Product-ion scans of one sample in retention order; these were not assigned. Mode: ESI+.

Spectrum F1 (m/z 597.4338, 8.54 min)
117.0977 <90> | 123.1167 <57> | 155.0241 <68> | 173.1484 <60> | 175.1329 <71> | 180.9048 <66> | 181.9626 <55> | 200.1130 <71> | 229.2137 <60> | 282.1810 <77> | 282.2925 <88> | 312.1173 <63> | 319.2101 <71> | 341.3247 <142> | 384.7386 <71> | 415.2668 <71> | 461.7929 <66> | 482.9706 <79> | 491.2790 <90> | 506.3380 <63> | 508.3188 <74> | 518.3221 <96> | 519.3046 <60> | 538.2177 <66> | 594.8863 <88> | 595.4587 <63> | 595.5444 <68> | 597.4345 <999>

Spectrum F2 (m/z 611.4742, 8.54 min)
124.1440 <102> | 125.1318 <95> | 135.1200 <187> | 149.0969 <85> | 215.1522 <102> | 218.2058 <99> | 233.2247 <95> | 237.1107 <88> | 275.0343 <88> | 306.1050 <105> | 315.9501 <116> | 329.2315 <95> | 341.2667 <119> | 355.3152 <85> | 396.3633 <109> | 417.2701 <92> | 423.3279 <340> | 423.3655 <999> | 424.3680 <408> | 424.7614 <177> | 425.3910 <204> | 504.3493 <95> | 608.3184 <82> | 608.4404 <255> | 609.3150 <92> | 609.3951 <241> | 609.4564 <95> | 609.7333 <109>

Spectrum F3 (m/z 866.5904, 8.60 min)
99.0801 <71> | 123.0416 <58> | 175.1322 <76> | 198.9801 <58> | 233.1740 <84> | 261.0190 <58> | 263.1160 <58> | 271.2039 <81> | 280.1749 <71> | 293.7009 <94> | 295.7065 <79> | 305.1884 <89> | 331.7391 <71> | 507.3907 <61> | 522.3708 <61> | 673.1630 <61> | 681.4293 <63> | 753.5312 <79> | 761.1066 <132> | 772.0129 <63> | 795.5375 <63> | 862.2565 <96> | 862.5911 <96> | 863.0784 <68> | 863.6392 <266> | 864.3719 <109> | 864.6192 <81> | 866.5950 <999>

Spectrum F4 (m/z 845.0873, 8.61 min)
99.0418 <81> | 118.0930 <78> | 142.0255 <104> | 175.1365 <139> | 233.1921 <88> | 246.0008 <81> | 272.1608 <88> | 275.1049 <81> | 300.7354 <78> | 321.8849 <84> | 322.2499 <175> | 377.2679 <97> | 389.7954 <107> | 415.1974 <94> | 418.0930 <75> | 475.3698 <75> | 487.2890 <84> | 563.3803 <78> | 593.3829 <78> | 663.8962 <84> | 669.5825 <84> | 675.9788 <75> | 761.7659 <78> | 835.4052 <81> | 841.5842 <204> | 842.6067 <117> | 843.5652 <162> | 845.0859 <999>

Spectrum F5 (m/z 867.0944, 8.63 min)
108.0871 <211> | 116.9704 <125> | 117.0891 <116> | 175.1280 <184> | 176.1340 <125> | 177.1143 <112> | 186.1294 <233> | 204.1571 <251> | 216.9201 <112> | 237.1167 <116> | 282.0454 <112> | 282.1855 <116> | 291.1747 <152> | 319.2087 <112> | 322.7272 <134> | 323.1204 <161> | 369.0677 <143> | 371.2446 <112> | 484.0181 <116> | 487.3181 <121> | 556.4855 <148> | 636.4156 <112> | 779.5281 <125> | 838.8350 <112> | 864.4009 <193> | 864.6088 <345> | 865.5519 <125> | 867.0965 <999>

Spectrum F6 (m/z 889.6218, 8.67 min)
141.0652 <100> | 144.9332 <97> | 146.9119 <93> | 195.1447 <97> | 221.9368 <104> | 233.1749 <142> | 247.2048 <111> | 258.0247 <86> | 258.1548 <97> | 302.2076 <111> | 324.1506 <93> | 387.2291 <104> | 418.9133 <111> | 424.7316 <93> | 462.2864 <114> | 494.7502 <107> | 552.6575 <107> | 553.3626 <97> | 573.3989 <90> | 637.3450 <97> | 685.3879 <114> | 832.5817 <200> | 854.0887 <97> | 875.0267 <90> | 886.6158 <118> | 887.5776 <197> | 888.0710 <183> | 889.6205 <999>

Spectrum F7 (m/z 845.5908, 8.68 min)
93.0399 <29> | 117.0892 <34> | 186.1311 <34> | 222.1167 <30> | 227.2002 <30> | 233.1644 <34> | 273.1877 <45> | 356.9140 <43> | 395.8606 <30> | 407.2929 <38> | 421.2365 <31> | 489.3198 <30> | 563.7258 <31> | 591.3564 <45> | 641.4757 <36> | 646.4084 <62> | 791.8461 <30> | 797.5542 <35> | 841.5852 <34> | 842.1013 <97> | 842.2496 <30> | 842.5448 <31> | 842.6021 <109> | 843.0593 <43> | 843.5689 <140> | 843.6339 <74> | 844.0674 <147> | 845.5885 <999>

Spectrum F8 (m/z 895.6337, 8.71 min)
83.0831 <412> | 115.0736 <444> | 155.1089 <713> | 166.1280 <396> | 175.1299 <523> | 178.9084 <491> | 181.1251 <603> | 194.1207 <444> | 197.1338 <428> | 262.1982 <365> | 295.0331 <381> | 418.7805 <412> | 519.3842 <365> | 523.3796 <381> | 558.0370 <476> | 562.2896 <412> | 594.3508 <428> | 690.4193 <539> | 782.5574 <381> | 817.5928 <523> | 818.1438 <412> | 825.5616 <428> | 853.0755 <381> | 891.6060 <365> | 892.4875 <618> | 892.8500 <381> | 893.5209 <412> | 893.6368 <999>

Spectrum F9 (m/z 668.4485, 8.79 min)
109.1048 <115> | 117.0886 <120> | 121.1025 <120> | 157.1040 <173> | 159.1186 <131> | 170.1130 <167> | 184.0773 <167> | 187.1103 <131> | 191.1252 <115> | 219.9380 <125> | 245.1514 <146> | 253.1049 <146> | 303.2223 <251> | 327.3018 <115> | 341.2166 <188> | 350.2211 <141> | 407.3742 <162> | 419.2115 <115> | 441.2092 <120> | 484.9818 <157> | 511.3754 <131> | 588.5232 <120> | 653.2313 <157> | 653.4686 <125> | 665.4343 <183> | 665.5000 <125> | 666.6972 <277> | 668.4427 <999>

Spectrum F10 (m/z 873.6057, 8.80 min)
97.0660 <92> | 115.0788 <146> | 157.1202 <73> | 165.1028 <76> | 166.1273 <133> | 175.1092 <95> | 186.1276 <79> | 190.9052 <130> | 209.1019 <76> | 227.1419 <84> | 233.1753 <95> | 271.2044 <92> | 359.2541 <76> | 368.2633 <87> | 417.2809 <89> | 444.8999 <76> | 447.2918 <79> | 545.3694 <100> | 682.4537 <81> | 719.9724 <106> | 818.2256 <79> | 855.5026 <108> | 870.3382 <119> | 870.6025 <76> | 871.1284 <92> | 871.5989 <203> | 871.6516 <87> | 873.6066 <999>

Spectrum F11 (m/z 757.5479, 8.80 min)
144.0830 <58> | 183.0690 <50> | 184.0759 <50> | 193.1111 <58> | 194.0715 <54> | 197.1149 <66> | 247.0578 <64> | 254.1485 <43> | 272.2491 <66> | 282.2801 <50> | 331.2362 <52> | 333.1042 <54> | 365.2784 <52> | 373.7804 <62> | 387.2544 <47> | 396.3653 <76> | 407.2711 <43> | 444.8445 <43> | 599.3145 <45> | 663.0679 <52> | 663.2479 <52> | 698.1941 <50> | 701.9608 <56> | 744.5483 <68> | 753.5099 <45> | 754.3904 <54> | 755.4488 <64> | 757.5434 <999>

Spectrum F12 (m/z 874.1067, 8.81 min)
99.0840 <94> | 115.0772 <64> | 116.0796 <115> | 117.0907 <53> | 133.0999 <58> | 158.1246 <56> | 159.1323 <56> | 175.1317 <96> | 233.1774 <100> | 244.1546 <55> | 251.1243 <64> | 255.1896 <51> | 261.1414 <73> | 291.7212 <55> | 294.8792 <56> | 333.0264 <58> | 418.2987 <55> | 496.3337 <53> | 564.3823 <49> | 582.0363 <49> | 584.3805 <51> | 591.3864 <51> | 629.4442 <62> | 689.5558 <58> | 863.9890 <98> | 871.6321 <192> | 872.6025 <175> | 874.1063 <999>
